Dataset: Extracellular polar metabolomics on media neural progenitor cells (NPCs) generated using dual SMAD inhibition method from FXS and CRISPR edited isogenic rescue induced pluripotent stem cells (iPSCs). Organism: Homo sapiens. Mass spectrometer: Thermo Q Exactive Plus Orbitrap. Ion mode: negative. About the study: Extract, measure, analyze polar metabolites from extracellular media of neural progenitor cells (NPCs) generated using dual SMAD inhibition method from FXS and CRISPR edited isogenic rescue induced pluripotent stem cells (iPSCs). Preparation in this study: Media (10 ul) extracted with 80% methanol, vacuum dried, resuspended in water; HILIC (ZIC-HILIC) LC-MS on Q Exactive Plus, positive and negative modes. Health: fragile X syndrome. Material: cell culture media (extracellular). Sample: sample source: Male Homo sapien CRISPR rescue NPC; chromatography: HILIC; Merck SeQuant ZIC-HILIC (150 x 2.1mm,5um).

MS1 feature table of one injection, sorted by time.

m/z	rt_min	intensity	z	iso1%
174.066	11.48	2.1e5	-	-
123.019	11.48	2.1e5	-	-
94.003	11.48	2.1e5	-	-
89.013	11.48	2.1e5	-	-
205.072	11.48	2.0e5	-	-
200.057	11.48	2.0e5	-	-
178.061	11.48	1.9e5	-	-
108.055	11.48	1.9e5	-	-
138.030	11.48	1.9e5	-	-
200.094	11.48	1.9e5	-	-
119.060	11.48	1.9e5	-	-
160.062	11.48	1.8e5	-	-
111.055	11.48	1.8e5	-	-
134.071	11.48	1.8e5	-	-
142.040	11.48	1.8e5	-	-
212.094	11.48	1.7e5	-	-
204.088	11.48	1.7e5	-	-
203.093	11.48	1.7e5	-	-
196.062	11.48	1.6e5	-	-
211.073	11.48	1.6e5	-	-
199.062	11.48	1.6e5	-	-
96.055	11.48	1.6e5	-	-
162.078	11.48	1.6e5	-	-
191.093	11.48	1.6e5	-	-
158.035	11.48	1.6e5	-	-
135.066	11.48	1.5e5	-	-
217.073	11.48	1.5e5	-	-
226.073	11.48	1.5e5	-	-
242.104	11.48	1.5e5	-	-
158.071	11.48	1.5e5	-	-
165.077	11.48	1.5e5	-	-
176.046	11.48	1.5e5	-	-
140.045	11.48	1.5e5	-	-
169.051	11.48	1.5e5	-	-
164.082	11.48	1.5e5	-	-
255.100	11.48	1.5e5	-	-
155.035	11.48	1.4e5	-	-
172.949	11.48	1.4e5	-	-
149.035	11.48	1.4e5	-	-
176.057	11.48	1.4e5	-	-
135.019	11.48	1.4e5	-	-
170.046	11.48	1.4e5	-	-
177.041	11.48	1.4e5	-	-
213.078	11.48	1.4e5	-	-
176.082	11.48	1.4e5	-	-
243.100	11.48	1.3e5	-	-
182.046	11.48	1.3e5	-	-
172.051	11.48	1.3e5	-	-
229.084	11.48	1.3e5	-	-
185.046	11.48	1.3e5	-	-
203.057	11.48	1.3e5	-	-
162.030	11.48	1.2e5	-	-
241.084	11.48	1.2e5	-	-
199.073	11.48	1.2e5	-	-
230.068	11.48	1.2e5	-	-
151.061	11.48	1.1e5	-	-
230.105	11.48	1.1e5	-	-
240.089	11.48	1.1e5	-	-
190.061	11.48	1.1e5	-	-
232.084	11.48	1.1e5	-	-
218.068	11.48	1.1e5	-	-
239.105	11.48	1.0e5	-	-
153.030	11.48	1.0e5	-	-
178.072	11.48	1.0e5	-	-
188.093	11.48	9.9e4	-	-
215.093	11.48	9.7e4	-	-
223.073	11.48	9.5e4	-	-
253.084	11.48	9.2e4	-	-
144.019	11.48	9.1e4	-	-
98.035	11.48	9.0e4	-	-
220.083	11.48	8.8e4	-	-
267.100	11.48	8.5e4	-	-
167.057	11.48	8.1e4	-	-
269.116	11.48	7.7e4	-	-
174.041	11.48	7.5e4	-	-
126.019	11.48	7.4e4	-	-
180.077	11.48	7.3e4	-	-
224.094	11.48	7.3e4	-	-
231.089	11.48	6.9e4	-	-
259.095	11.48	6.7e4	-	-
251.105	11.48	6.6e4	-	-
229.073	11.48	6.6e4	-	-
153.066	11.48	6.6e4	-	-
282.111	11.48	6.5e4	-	-
227.105	11.48	6.5e4	-	-
239.068	11.48	6.4e4	-	-
227.068	11.48	6.4e4	-	-
238.084	11.48	6.4e4	-	-
165.066	11.48	6.2e4	-	-
271.095	11.48	6.0e4	-	-
222.078	11.48	5.8e4	1	14
249.089	11.48	5.7e4	-	-
231.100	11.48	5.7e4	-	-
172.964	11.50	1.3e5	-	-
103.002	11.50	1.2e5	-	-
94.950	11.53	8.2e4	-	-
234.933	11.53	7.9e4	-	-
135.030	11.55	1.0e5	-	-
118.050	11.55	7.7e4	-	-
185.154	11.55	7.2e4	-	-
